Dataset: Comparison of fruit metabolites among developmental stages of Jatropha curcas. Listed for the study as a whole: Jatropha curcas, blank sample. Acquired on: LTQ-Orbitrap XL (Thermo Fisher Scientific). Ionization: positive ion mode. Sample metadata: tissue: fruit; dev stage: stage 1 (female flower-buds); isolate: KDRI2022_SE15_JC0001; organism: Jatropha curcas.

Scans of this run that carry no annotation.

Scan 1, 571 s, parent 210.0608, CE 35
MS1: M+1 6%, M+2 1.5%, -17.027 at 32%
[174.925,0.11]
[191.147,0.01]
[192.889,1.00]

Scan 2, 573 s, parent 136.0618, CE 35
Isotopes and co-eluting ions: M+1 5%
[63.012,0.04]
[76.930,0.05]
[90.080,0.03]
[94.924,0.03]
[107.042,0.37]
[108.095,0.03]
[117.128,1.00]
[117.976,0.18]
[118.919,0.17]
[126.936,0.04]

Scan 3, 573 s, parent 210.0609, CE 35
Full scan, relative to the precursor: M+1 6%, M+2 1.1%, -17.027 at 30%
[174.943,0.11]
[192.906,1.00]

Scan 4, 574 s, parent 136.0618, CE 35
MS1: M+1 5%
[73.100,0.15]
[79.037,0.34]
[80.998,1.00]
[95.979,0.18]
[100.138,0.24]
[109.122,0.72]
[116.868,0.54]
[117.866,0.25]
[119.053,0.51]
[128.061,0.49]

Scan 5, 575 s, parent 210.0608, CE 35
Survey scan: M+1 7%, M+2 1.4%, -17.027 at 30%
[174.949,0.11]
[192.905,1.00]

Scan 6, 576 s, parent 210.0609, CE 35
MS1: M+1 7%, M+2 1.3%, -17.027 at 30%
[174.941,0.09]
[192.880,1.00]
[194.071,0.01]

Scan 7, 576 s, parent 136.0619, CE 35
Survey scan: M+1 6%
[89.027,0.30]
[90.099,0.05]
[91.082,0.06]
[94.068,0.03]
[107.061,0.84]
[108.055,0.03]
[109.114,0.04]
[116.957,1.00]
[118.005,0.15]
[118.965,0.06]

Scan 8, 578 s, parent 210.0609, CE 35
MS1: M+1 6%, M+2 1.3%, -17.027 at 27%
[174.923,0.10]
[192.844,1.00]
[193.977,0.01]

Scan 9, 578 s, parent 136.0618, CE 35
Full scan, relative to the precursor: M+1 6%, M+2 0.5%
[71.087,0.55]
[79.101,0.07]
[88.972,0.22]
[91.099,0.05]
[95.129,0.10]
[107.072,1.00]
[109.074,0.05]
[116.939,0.84]
[117.963,0.10]
[119.110,0.17]

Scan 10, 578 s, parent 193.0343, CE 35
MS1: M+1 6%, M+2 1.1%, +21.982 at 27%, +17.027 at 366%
[147.035,0.06]
[174.908,1.00]

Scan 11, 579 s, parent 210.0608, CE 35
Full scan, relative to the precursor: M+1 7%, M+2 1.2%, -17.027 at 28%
[174.944,0.10]
[192.906,1.00]
[193.924,0.01]

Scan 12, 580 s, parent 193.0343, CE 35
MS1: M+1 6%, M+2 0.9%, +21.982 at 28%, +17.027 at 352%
[146.997,0.07]
[174.909,1.00]

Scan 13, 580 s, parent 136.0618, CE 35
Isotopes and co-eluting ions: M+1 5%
[79.060,0.07]
[81.099,0.08]
[89.116,0.13]
[93.060,0.13]
[95.017,0.12]
[106.974,1.00]
[109.136,0.08]
[116.932,0.47]
[118.090,0.07]
[119.075,0.09]

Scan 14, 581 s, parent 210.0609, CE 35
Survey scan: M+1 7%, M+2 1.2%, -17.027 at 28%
[174.976,0.11]
[192.838,1.00]

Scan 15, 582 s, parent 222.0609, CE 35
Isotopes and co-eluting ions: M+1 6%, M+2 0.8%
[113.046,0.11]
[152.070,0.06]
[169.052,0.14]
[179.071,0.03]
[186.188,0.15]
[186.838,1.00]
[187.861,0.04]
[204.232,0.13]
[204.964,0.12]
[207.123,0.02]

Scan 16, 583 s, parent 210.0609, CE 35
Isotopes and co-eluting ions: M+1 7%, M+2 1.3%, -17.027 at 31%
[174.918,0.11]
[192.867,1.00]

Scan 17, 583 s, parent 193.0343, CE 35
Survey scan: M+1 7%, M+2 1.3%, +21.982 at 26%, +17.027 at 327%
[147.080,0.07]
[174.889,1.00]

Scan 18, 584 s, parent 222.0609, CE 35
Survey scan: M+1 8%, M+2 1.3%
[113.014,0.09]
[143.026,0.03]
[152.090,0.08]
[165.145,0.01]
[169.003,0.11]
[186.848,1.00]
[187.925,0.06]
[204.152,0.08]
[204.920,0.15]
[207.148,0.04]

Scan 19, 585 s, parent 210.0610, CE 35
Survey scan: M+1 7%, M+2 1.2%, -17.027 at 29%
[174.959,0.10]
[192.903,1.00]
[193.924,0.02]

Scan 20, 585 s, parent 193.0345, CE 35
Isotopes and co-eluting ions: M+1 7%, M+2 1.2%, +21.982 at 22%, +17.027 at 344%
[147.065,0.07]
[174.937,1.00]

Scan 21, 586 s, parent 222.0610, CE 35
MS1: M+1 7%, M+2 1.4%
[112.986,0.10]
[137.026,0.02]
[143.065,0.03]
[152.121,0.15]
[169.049,0.15]
[187.024,1.00]
[204.006,0.11]
[204.809,0.16]

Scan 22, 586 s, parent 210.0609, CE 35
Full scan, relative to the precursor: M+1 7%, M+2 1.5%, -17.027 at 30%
[174.988,0.11]
[192.917,1.00]
[193.968,0.01]

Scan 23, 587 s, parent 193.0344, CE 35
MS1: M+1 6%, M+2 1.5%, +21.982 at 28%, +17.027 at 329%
[146.969,0.07]
[174.907,1.00]

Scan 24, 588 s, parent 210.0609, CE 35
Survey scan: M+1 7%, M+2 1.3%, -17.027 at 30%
[174.934,0.11]
[192.917,1.00]
[193.928,0.01]

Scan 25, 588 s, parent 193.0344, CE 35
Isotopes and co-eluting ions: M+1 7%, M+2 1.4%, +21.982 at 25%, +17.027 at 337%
[146.995,0.05]
[175.084,1.00]

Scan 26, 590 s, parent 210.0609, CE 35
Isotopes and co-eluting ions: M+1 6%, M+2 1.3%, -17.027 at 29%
[174.930,0.11]
[192.895,1.00]
[193.934,0.01]

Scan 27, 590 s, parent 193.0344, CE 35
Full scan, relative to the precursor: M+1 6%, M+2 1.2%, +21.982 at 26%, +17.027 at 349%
[147.048,0.07]
[157.097,0.01]
[174.918,1.00]

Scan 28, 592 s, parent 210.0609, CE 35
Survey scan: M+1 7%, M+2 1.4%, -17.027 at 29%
[175.022,0.11]
[191.101,0.01]
[192.916,1.00]
[194.042,0.02]

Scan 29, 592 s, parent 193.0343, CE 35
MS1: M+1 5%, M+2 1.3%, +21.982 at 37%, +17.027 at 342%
[146.998,0.08]
[157.028,0.02]
[174.940,1.00]

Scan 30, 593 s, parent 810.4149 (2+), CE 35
[666.048,0.25]
[680.048,0.91]
[722.477,0.20]
[736.377,1.00]
[737.007,0.78]
[788.472,0.17]
[802.049,0.54]
[1065.404,0.15]
[1164.456,0.35]
[1165.447,0.20]

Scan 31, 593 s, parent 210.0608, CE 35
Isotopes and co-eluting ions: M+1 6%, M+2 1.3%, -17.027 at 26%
[174.981,0.11]
[191.139,0.02]
[192.901,1.00]

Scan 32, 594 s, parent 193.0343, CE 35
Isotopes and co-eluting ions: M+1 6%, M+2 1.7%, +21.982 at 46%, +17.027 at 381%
[117.129,0.01]
[147.005,0.09]
[150.043,0.01]
[157.109,0.02]
[175.085,1.00]

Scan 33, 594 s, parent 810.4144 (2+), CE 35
[666.070,0.12]
[679.881,0.34]
[680.547,0.29]
[722.608,0.13]
[736.582,1.00]
[737.558,0.21]
[788.078,0.17]
[801.955,0.14]
[1164.534,0.22]
[1165.582,0.09]

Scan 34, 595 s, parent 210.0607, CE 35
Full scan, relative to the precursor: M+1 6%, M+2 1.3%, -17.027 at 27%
[174.989,0.10]
[191.063,0.03]
[192.905,1.00]
[194.038,0.02]

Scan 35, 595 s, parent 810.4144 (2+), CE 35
[680.019,0.51]
[681.142,0.11]
[722.604,0.13]
[736.603,1.00]
[737.613,0.18]
[788.596,0.09]
[793.407,0.09]
[801.771,0.13]
[1164.438,0.16]
[1165.507,0.11]

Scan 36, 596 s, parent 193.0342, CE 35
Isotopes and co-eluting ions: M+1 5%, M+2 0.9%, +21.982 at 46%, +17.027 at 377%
[117.097,0.02]
[133.063,0.01]
[146.955,0.14]
[149.130,0.02]
[151.100,0.03]
[151.926,0.01]
[157.102,0.06]
[165.044,0.03]
[174.931,1.00]
[176.852,0.08]

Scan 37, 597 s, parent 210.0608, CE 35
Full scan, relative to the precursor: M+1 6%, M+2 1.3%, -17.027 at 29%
[174.947,0.10]
[191.176,0.04]
[192.926,1.00]

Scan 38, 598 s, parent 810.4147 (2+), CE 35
[666.114,0.19]
[679.852,0.37]
[680.564,0.52]
[723.201,0.15]
[736.357,0.51]
[737.031,1.00]
[788.147,0.22]
[802.060,0.76]
[1164.515,0.24]
[1165.485,0.20]

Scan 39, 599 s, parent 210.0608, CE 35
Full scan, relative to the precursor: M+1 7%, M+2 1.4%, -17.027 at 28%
[175.026,0.10]
[191.107,0.07]
[192.894,1.00]
[194.048,0.02]

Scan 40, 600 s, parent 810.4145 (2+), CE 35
[666.120,0.14]
[680.115,0.57]
[723.106,0.09]
[736.597,1.00]
[737.451,0.20]
[788.534,0.14]
[801.788,0.39]
[802.518,0.22]
[1164.454,0.19]
[1165.505,0.16]

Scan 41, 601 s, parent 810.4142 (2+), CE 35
[666.121,0.13]
[680.092,0.51]
[681.067,0.10]
[722.566,0.12]
[736.603,1.00]
[737.595,0.15]
[788.049,0.16]
[801.961,0.12]
[1164.518,0.20]
[1165.463,0.12]

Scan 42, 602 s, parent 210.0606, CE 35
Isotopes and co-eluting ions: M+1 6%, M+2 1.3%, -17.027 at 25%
[163.003,0.01]
[174.962,0.10]
[191.120,0.10]
[192.881,1.00]
[193.935,0.03]

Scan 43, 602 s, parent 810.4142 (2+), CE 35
[679.812,0.33]
[680.531,0.49]
[723.079,0.16]
[736.371,0.52]
[737.043,1.00]
[788.246,0.17]
[801.836,0.48]
[802.501,0.35]
[1164.475,0.23]
[1165.466,0.18]

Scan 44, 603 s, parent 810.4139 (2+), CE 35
[666.615,0.12]
[680.072,0.78]
[681.044,0.17]
[722.673,0.19]
[736.381,1.00]
[737.029,0.81]
[787.892,0.18]
[801.854,0.25]
[1164.459,0.26]
[1165.504,0.18]

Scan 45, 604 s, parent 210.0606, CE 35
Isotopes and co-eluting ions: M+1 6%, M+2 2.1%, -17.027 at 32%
[163.010,0.02]
[173.148,0.01]
[174.994,0.09]
[191.132,0.13]
[192.861,1.00]
[193.949,0.03]
[195.016,0.01]

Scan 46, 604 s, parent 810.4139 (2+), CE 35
[666.095,0.12]
[679.794,0.24]
[680.535,0.30]
[722.617,0.12]
[736.599,1.00]
[737.549,0.23]
[788.053,0.16]
[801.918,0.35]
[1164.480,0.18]
[1165.463,0.10]

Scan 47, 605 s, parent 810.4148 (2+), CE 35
[666.071,0.18]
[679.870,0.47]
[680.552,0.41]
[722.672,0.18]
[736.339,1.00]
[736.962,0.63]
[737.594,0.29]
[801.786,0.21]
[1164.524,0.30]
[1165.486,0.18]

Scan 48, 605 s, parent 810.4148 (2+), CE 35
[666.075,0.19]
[679.866,0.50]
[680.545,0.44]
[723.064,0.13]
[736.430,0.97]
[737.047,1.00]
[788.171,0.30]
[802.028,0.46]
[1164.445,0.33]
[1165.538,0.18]

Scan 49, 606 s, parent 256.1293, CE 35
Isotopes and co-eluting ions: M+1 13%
[97.022,0.14]
[99.103,0.08]
[114.072,0.23]
[135.060,0.04]
[155.075,1.00]
[156.103,0.09]
[219.203,0.11]
[237.120,0.29]
[238.218,0.07]
[239.015,0.10]

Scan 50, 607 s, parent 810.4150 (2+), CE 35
[666.076,0.14]
[680.085,0.56]
[722.557,0.13]
[736.562,1.00]
[737.580,0.21]
[788.068,0.15]
[793.415,0.08]
[801.943,0.16]
[1164.514,0.20]
[1165.514,0.11]

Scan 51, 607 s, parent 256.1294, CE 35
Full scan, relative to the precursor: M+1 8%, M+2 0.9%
[97.085,0.12]
[114.076,0.25]
[121.073,0.04]
[123.103,0.04]
[155.102,1.00]
[156.124,0.06]
[215.116,0.04]
[219.221,0.13]
[237.150,0.34]
[239.112,0.13]

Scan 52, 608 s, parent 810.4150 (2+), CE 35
[666.106,0.13]
[679.788,0.29]
[680.568,0.36]
[722.635,0.14]
[736.565,1.00]
[737.549,0.21]
[788.718,0.10]
[801.775,0.29]
[1164.459,0.20]
[1165.499,0.11]

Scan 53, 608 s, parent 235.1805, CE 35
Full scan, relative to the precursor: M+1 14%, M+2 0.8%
[86.089,0.73]
[87.101,0.33]
[151.145,0.13]
[166.046,1.00]
[195.053,0.02]
[217.937,0.02]
[221.180,0.03]

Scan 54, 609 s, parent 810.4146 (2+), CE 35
[666.059,0.21]
[679.833,0.51]
[680.462,0.50]
[722.551,0.17]
[736.334,1.00]
[737.063,0.93]
[788.100,0.26]
[802.033,0.22]
[1164.527,0.29]
[1165.509,0.21]

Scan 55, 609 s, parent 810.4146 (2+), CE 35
[680.048,0.74]
[680.882,0.16]
[736.338,0.98]
[737.153,1.00]
[787.879,0.13]
[788.551,0.13]
[801.808,0.44]
[1065.459,0.13]
[1164.498,0.28]
[1165.498,0.17]

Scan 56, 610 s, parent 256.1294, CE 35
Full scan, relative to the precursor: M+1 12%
[81.059,0.06]
[114.057,0.23]
[135.117,0.07]
[149.168,0.05]
[155.088,1.00]
[156.067,0.08]
[219.168,0.17]
[237.107,0.45]
[238.187,0.13]
[238.988,0.25]

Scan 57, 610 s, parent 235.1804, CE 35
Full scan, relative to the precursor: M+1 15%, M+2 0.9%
[86.062,1.00]
[87.068,0.33]
[151.079,0.12]
[166.105,0.93]
[179.183,0.02]
[218.163,0.02]
[221.223,0.03]

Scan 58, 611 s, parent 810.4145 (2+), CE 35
[666.088,0.22]
[680.049,0.91]
[680.904,0.13]
[736.323,0.95]
[737.009,1.00]
[788.052,0.27]
[801.724,0.24]
[1065.464,0.13]
[1164.460,0.32]
[1165.466,0.18]

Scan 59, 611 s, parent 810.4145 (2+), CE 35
[666.113,0.11]
[679.828,0.24]
[680.498,0.31]
[722.632,0.12]
[736.599,1.00]
[737.595,0.20]
[788.062,0.15]
[801.788,0.26]
[1164.507,0.20]
[1165.558,0.10]

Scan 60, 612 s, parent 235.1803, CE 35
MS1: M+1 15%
[86.052,1.00]
[87.110,0.06]
[151.096,0.02]
[166.125,0.17]
[167.162,0.01]
[179.140,0.02]
[216.931,0.02]
[219.126,0.01]
[221.076,0.02]

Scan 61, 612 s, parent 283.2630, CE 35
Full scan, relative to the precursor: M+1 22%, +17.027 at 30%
[95.128,0.22]
[109.063,0.21]
[123.059,0.12]
[149.178,0.18]
[151.148,0.09]
[163.203,0.12]
[165.210,0.09]
[169.088,0.07]
[247.252,0.60]
[265.188,1.00]

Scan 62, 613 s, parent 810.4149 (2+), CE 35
[665.846,0.09]
[666.554,0.08]
[680.034,0.57]
[681.067,0.13]
[736.550,1.00]
[737.378,0.18]
[788.133,0.16]
[801.731,0.15]
[1164.458,0.21]
[1165.500,0.12]

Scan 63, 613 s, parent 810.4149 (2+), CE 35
[665.903,0.10]
[680.092,0.43]
[681.060,0.11]
[722.636,0.16]
[736.608,1.00]
[737.576,0.19]
[787.769,0.09]
[801.913,0.35]
[1164.455,0.18]
[1165.476,0.13]

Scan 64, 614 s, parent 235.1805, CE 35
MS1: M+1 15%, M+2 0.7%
[86.077,1.00]
[87.059,0.06]
[151.036,0.02]
[166.137,0.18]
[167.075,0.02]
[179.199,0.01]
[194.979,0.02]
[216.966,0.02]
[219.244,0.01]
[221.048,0.02]

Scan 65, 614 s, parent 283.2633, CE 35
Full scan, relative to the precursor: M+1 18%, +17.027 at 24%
[93.123,0.07]
[97.037,0.07]
[109.134,0.18]
[121.074,0.12]
[123.061,0.10]
[135.144,0.23]
[163.200,0.11]
[177.230,0.08]
[247.192,0.52]
[265.171,1.00]

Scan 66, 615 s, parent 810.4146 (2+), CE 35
[666.031,0.21]
[679.892,0.52]
[680.522,0.42]
[723.245,0.15]
[736.321,0.79]
[737.093,1.00]
[787.874,0.16]
[788.611,0.17]
[1164.459,0.29]
[1165.529,0.19]

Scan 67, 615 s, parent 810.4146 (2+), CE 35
[666.089,0.11]
[680.049,0.48]
[681.058,0.11]
[722.617,0.14]
[736.586,1.00]
[737.513,0.25]
[788.026,0.14]
[801.816,0.27]
[1164.443,0.20]
[1165.545,0.12]

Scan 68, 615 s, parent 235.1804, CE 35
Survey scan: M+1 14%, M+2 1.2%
[86.051,1.00]
[87.080,0.06]
[151.122,0.03]
[166.110,0.16]
[167.200,0.02]
[194.890,0.03]
[217.016,0.02]
[218.043,0.01]
[219.057,0.02]
[221.010,0.02]

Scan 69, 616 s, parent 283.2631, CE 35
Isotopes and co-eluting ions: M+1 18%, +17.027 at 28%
[95.054,0.23]
[109.107,0.17]
[123.096,0.07]
[135.129,0.24]
[149.109,0.21]
[151.168,0.08]
[163.151,0.10]
[165.141,0.09]
[191.147,0.08]
[265.196,1.00]

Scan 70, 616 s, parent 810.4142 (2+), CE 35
[679.805,0.45]
[680.535,0.57]
[736.349,1.00]
[736.956,0.68]
[737.643,0.30]
[788.600,0.19]
[801.968,0.25]
[1065.493,0.15]
[1164.500,0.27]
[1165.400,0.19]

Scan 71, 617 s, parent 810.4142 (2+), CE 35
[666.067,0.13]
[679.792,0.29]
[680.561,0.27]
[722.657,0.12]
[736.581,1.00]
[737.581,0.22]
[788.134,0.20]
[802.171,0.26]
[1164.400,0.18]
[1165.480,0.14]

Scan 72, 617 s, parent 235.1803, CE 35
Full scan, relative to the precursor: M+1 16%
[86.076,1.00]
[87.093,0.06]
[151.052,0.02]
[166.091,0.15]
[167.121,0.02]
[195.007,0.02]
[216.960,0.02]
[219.160,0.02]
[221.145,0.02]

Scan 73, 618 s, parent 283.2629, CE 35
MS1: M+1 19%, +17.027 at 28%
[95.087,0.26]
[109.113,0.18]
[121.093,0.14]
[123.069,0.10]
[135.120,0.26]
[151.174,0.09]
[163.204,0.11]
[191.169,0.08]
[247.220,0.52]
[265.194,1.00]

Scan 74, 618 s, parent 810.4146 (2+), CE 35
[666.098,0.23]
[680.082,0.80]
[681.048,0.16]
[722.578,0.20]
[736.406,1.00]
[737.031,0.90]
[788.119,0.30]
[801.812,0.22]
[1164.474,0.29]
[1165.530,0.19]

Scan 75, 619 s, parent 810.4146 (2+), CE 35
[666.103,0.12]
[679.831,0.24]
[680.504,0.32]
[722.617,0.14]
[736.592,1.00]
[737.427,0.18]
[787.766,0.12]
[801.815,0.28]
[1164.449,0.19]
[1165.563,0.13]

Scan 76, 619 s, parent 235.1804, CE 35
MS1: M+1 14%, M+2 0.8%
[86.061,1.00]
[87.122,0.06]
[151.154,0.02]
[166.142,0.18]
[167.185,0.02]
[194.952,0.01]
[217.011,0.01]
[219.061,0.02]
[221.147,0.02]

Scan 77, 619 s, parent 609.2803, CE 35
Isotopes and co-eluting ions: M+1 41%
[195.064,0.17]
[366.257,0.15]
[368.131,0.11]
[397.255,0.65]
[398.227,1.00]
[436.273,0.12]
[437.201,0.12]
[448.223,0.71]
[449.184,1.00]
[578.263,0.37]

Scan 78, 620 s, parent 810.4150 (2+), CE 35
[666.099,0.23]
[679.854,0.47]
[680.567,0.44]
[736.336,0.79]
[737.008,1.00]
[788.122,0.27]
[802.031,0.19]
[1065.418,0.15]
[1164.463,0.33]
[1165.555,0.18]

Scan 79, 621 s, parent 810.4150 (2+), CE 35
[680.055,0.75]
[681.054,0.15]
[722.641,0.18]
[736.333,1.00]
[737.076,0.88]
[787.862,0.14]
[788.586,0.16]
[801.726,0.37]
[1164.476,0.31]
[1165.511,0.19]

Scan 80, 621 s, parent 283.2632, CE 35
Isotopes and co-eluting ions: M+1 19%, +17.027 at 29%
[95.046,0.24]
[109.136,0.20]
[121.082,0.12]
[123.133,0.11]
[135.144,0.26]
[137.167,0.08]
[149.141,0.20]
[151.189,0.10]
[247.252,0.58]
[265.177,1.00]

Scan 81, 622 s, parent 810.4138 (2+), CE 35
[666.088,0.23]
[679.829,0.44]
[680.589,0.56]
[722.611,0.24]
[736.311,0.86]
[737.079,1.00]
[787.868,0.18]
[802.017,0.20]
[1164.443,0.31]
[1165.507,0.18]

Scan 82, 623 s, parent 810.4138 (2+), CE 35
[666.056,0.12]
[680.117,0.52]
[681.112,0.09]
[723.097,0.08]
[736.594,1.00]
[737.628,0.21]
[788.503,0.12]
[801.810,0.32]
[1164.465,0.21]
[1165.485,0.12]

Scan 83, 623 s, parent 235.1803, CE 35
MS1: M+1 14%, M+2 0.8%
[86.090,1.00]
[151.085,0.03]
[166.051,0.18]
[179.127,0.01]
[194.874,0.02]
[217.110,0.01]
[218.146,0.01]
[219.129,0.02]
[221.068,0.03]

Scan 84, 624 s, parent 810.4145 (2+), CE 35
[665.830,0.09]
[680.050,0.49]
[681.040,0.11]
[736.546,1.00]
[737.488,0.20]
[788.082,0.13]
[793.503,0.09]
[801.750,0.16]
[1164.417,0.18]
[1165.525,0.11]

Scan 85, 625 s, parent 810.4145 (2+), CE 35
[666.089,0.14]
[679.801,0.31]
[680.475,0.30]
[736.570,1.00]
[737.505,0.22]
[787.887,0.10]
[788.614,0.11]
[801.940,0.34]
[1164.460,0.19]
[1165.515,0.12]

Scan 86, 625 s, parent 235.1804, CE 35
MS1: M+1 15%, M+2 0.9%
[86.071,1.00]
[87.083,0.06]
[151.034,0.03]
[166.098,0.18]
[167.040,0.02]
[194.813,0.02]
[217.049,0.02]
[218.025,0.01]
[219.114,0.02]
[221.046,0.02]

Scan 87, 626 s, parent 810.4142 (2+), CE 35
[666.221,0.14]
[680.069,0.51]
[681.025,0.12]
[723.071,0.09]
[736.543,1.00]
[737.530,0.21]
[787.836,0.11]
[801.759,0.12]
[1164.486,0.21]
[1165.485,0.12]

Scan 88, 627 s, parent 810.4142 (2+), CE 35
[665.808,0.08]
[680.094,0.44]
[681.117,0.09]
[722.575,0.11]
[736.603,1.00]
[737.519,0.20]
[788.082,0.14]
[801.830,0.25]
[1164.449,0.17]
[1165.490,0.11]

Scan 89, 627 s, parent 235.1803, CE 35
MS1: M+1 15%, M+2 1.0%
[86.037,1.00]
[151.057,0.03]
[166.130,0.17]
[167.143,0.02]
[219.206,0.01]
[221.109,0.02]

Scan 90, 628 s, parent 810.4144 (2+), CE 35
[665.999,0.16]
[679.851,0.46]
[680.461,0.50]
[722.606,0.22]
[736.397,1.00]
[737.039,0.84]
[788.002,0.18]
[802.016,0.17]
[1164.478,0.28]
[1165.572,0.20]

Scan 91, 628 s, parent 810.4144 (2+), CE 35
[666.087,0.12]
[680.087,0.54]
[681.105,0.09]
[722.612,0.11]
[736.609,1.00]
[737.581,0.19]
[788.207,0.15]
[801.815,0.27]
[1164.487,0.18]
[1165.446,0.12]

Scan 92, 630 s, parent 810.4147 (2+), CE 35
[666.094,0.26]
[679.835,0.51]
[680.509,0.51]
[723.120,0.14]
[736.379,1.00]
[737.045,0.90]
[788.115,0.24]
[801.780,0.22]
[1164.490,0.29]
[1165.476,0.17]

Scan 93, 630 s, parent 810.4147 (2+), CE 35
[666.052,0.20]
[679.846,0.44]
[680.678,0.46]
[722.372,0.13]
[736.381,1.00]
[737.055,0.95]
[788.546,0.14]
[801.958,0.48]
[1164.501,0.31]
[1165.491,0.19]

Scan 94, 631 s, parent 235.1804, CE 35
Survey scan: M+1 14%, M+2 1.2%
[86.082,1.00]
[87.052,0.07]
[151.041,0.02]
[166.126,0.17]
[179.145,0.01]
[195.092,0.01]
[217.075,0.01]
[218.078,0.01]
[219.132,0.02]
[220.940,0.02]

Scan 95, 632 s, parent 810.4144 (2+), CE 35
[666.018,0.12]
[680.050,0.46]
[680.972,0.09]
[722.557,0.11]
[736.623,1.00]
[737.611,0.17]
[788.024,0.16]
[801.798,0.13]
[1164.472,0.17]
[1165.471,0.11]

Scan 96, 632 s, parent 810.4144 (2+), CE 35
[666.071,0.16]
[680.058,0.66]
[681.122,0.16]
[722.578,0.16]
[736.346,0.74]
[737.060,1.00]
[788.463,0.13]
[801.794,0.37]
[1164.459,0.28]
[1165.476,0.17]

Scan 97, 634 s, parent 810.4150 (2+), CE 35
[665.904,0.08]
[679.764,0.27]
[680.593,0.31]
[722.615,0.13]
[736.637,1.00]
[737.623,0.17]
[788.599,0.10]
[801.782,0.15]
[1164.491,0.18]
[1165.490,0.10]

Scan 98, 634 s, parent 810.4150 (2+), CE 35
[665.894,0.08]
[680.069,0.40]
[681.005,0.10]
[722.586,0.10]
[736.583,1.00]
[737.562,0.17]
[787.871,0.08]
[801.735,0.22]
[1164.544,0.18]
[1165.513,0.10]

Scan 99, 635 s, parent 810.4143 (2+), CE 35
[666.501,0.10]
[679.881,0.29]
[680.522,0.26]
[722.624,0.15]
[736.563,1.00]
[737.503,0.22]
[788.167,0.17]
[801.729,0.14]
[1164.513,0.19]
[1165.438,0.13]

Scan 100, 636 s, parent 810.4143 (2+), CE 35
[679.766,0.26]
[680.391,0.19]
[681.011,0.12]
[722.640,0.12]
[736.644,1.00]
[737.626,0.18]
[788.038,0.13]
[801.805,0.26]
[1164.494,0.19]
[1165.527,0.10]

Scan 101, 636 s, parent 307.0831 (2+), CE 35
[130.037,0.94]
[242.812,0.30]
[244.036,0.24]
[269.735,0.29]
[275.749,0.46]
[280.051,0.24]
[298.689,0.79]
[355.083,1.00]
[356.197,0.13]
[484.107,0.55]

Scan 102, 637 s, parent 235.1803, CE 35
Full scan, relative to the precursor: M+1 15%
[86.061,0.95]
[87.105,0.33]
[151.068,0.13]
[166.058,1.00]
[195.077,0.01]
[218.151,0.02]
[221.085,0.04]

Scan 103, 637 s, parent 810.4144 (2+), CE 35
[666.088,0.21]
[679.795,0.45]
[680.519,0.55]
[722.700,0.15]
[736.418,1.00]
[737.057,0.87]
[788.111,0.26]
[801.954,0.22]
[1164.527,0.29]
[1165.539,0.22]

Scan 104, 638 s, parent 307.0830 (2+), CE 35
[130.056,0.89]
[242.806,0.29]
[244.044,0.15]
[269.751,0.31]
[275.710,0.49]
[279.950,0.14]
[298.563,0.62]
[299.357,0.21]
[355.111,1.00]
[484.065,0.45]

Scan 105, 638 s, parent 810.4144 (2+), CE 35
[666.117,0.15]
[680.231,0.50]
[722.614,0.13]
[736.634,1.00]
[737.630,0.21]
[788.598,0.10]
[802.029,0.28]
[1065.375,0.08]
[1164.440,0.19]
[1165.475,0.11]

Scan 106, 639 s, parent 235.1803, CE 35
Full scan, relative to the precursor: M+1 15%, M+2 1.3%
[86.068,0.79]
[87.079,0.31]
[151.038,0.12]
[166.085,1.00]
[218.046,0.02]
[221.249,0.03]

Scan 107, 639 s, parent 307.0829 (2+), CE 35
[130.035,0.96]
[242.792,0.34]
[269.583,0.20]
[275.570,0.37]
[276.332,0.15]
[298.572,0.67]
[299.300,0.25]
[355.029,1.00]
[356.112,0.14]
[484.055,0.53]

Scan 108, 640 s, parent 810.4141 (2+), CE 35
[666.080,0.12]
[679.805,0.27]
[680.500,0.31]
[722.623,0.11]
[736.624,1.00]
[737.615,0.22]
[788.518,0.11]
[801.785,0.26]
[1164.511,0.21]
[1165.516,0.12]

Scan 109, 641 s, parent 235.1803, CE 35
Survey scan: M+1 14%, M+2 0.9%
[86.070,0.81]
[87.109,0.32]
[151.058,0.13]
[166.076,1.00]
[195.113,0.01]
[218.007,0.02]
[221.228,0.02]

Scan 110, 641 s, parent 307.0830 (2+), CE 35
[130.024,0.90]
[242.736,0.26]
[269.682,0.33]
[275.696,0.39]
[298.567,0.59]
[299.321,0.21]
[355.044,1.00]
[356.105,0.15]
[409.069,0.15]
[484.078,0.51]

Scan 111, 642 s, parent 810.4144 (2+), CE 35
[665.821,0.08]
[680.047,0.42]
[681.047,0.09]
[736.593,1.00]
[737.628,0.16]
[788.156,0.14]
[801.814,0.25]
[1164.496,0.17]
[1165.517,0.10]
[1221.520,0.07]

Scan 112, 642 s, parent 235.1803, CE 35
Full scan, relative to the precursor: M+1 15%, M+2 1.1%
[86.059,0.69]
[87.113,0.30]
[151.054,0.15]
[166.061,1.00]
[194.974,0.01]
[218.118,0.02]
[221.051,0.04]

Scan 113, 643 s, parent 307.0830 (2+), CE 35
[130.012,0.90]
[242.740,0.24]
[269.764,0.36]
[275.701,0.42]
[298.562,0.66]
[299.325,0.24]
[355.022,1.00]
[356.098,0.15]
[409.037,0.16]
[484.095,0.53]

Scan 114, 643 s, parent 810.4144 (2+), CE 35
[666.081,0.14]
[680.062,0.52]
[681.052,0.12]
[723.104,0.08]
[736.578,1.00]
[737.509,0.20]
[788.057,0.16]
[802.073,0.11]
[1164.472,0.19]
[1165.530,0.12]

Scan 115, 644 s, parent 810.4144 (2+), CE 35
[666.084,0.13]
[680.083,0.53]
[681.092,0.09]
[722.610,0.13]
[736.610,1.00]
[737.570,0.23]
[788.038,0.16]
[801.957,0.33]
[1164.544,0.16]
[1165.531,0.12]

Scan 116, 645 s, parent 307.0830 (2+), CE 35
[130.062,0.89]
[242.730,0.30]
[269.704,0.33]
[275.691,0.41]
[298.664,0.85]
[355.012,1.00]
[356.140,0.14]
[409.121,0.15]
[484.113,0.44]
[538.102,0.11]

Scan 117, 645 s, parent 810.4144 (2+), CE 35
[666.032,0.20]
[680.080,0.79]
[681.040,0.17]
[722.569,0.24]
[736.371,1.00]
[737.026,0.88]
[787.892,0.15]
[801.752,0.23]
[1164.485,0.28]
[1165.481,0.19]

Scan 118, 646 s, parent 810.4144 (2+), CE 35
[666.128,0.12]
[680.047,0.48]
[681.051,0.11]
[736.556,1.00]
[737.543,0.23]
[788.041,0.17]
[801.792,0.24]
[1164.512,0.17]
[1165.539,0.12]
[1221.535,0.09]
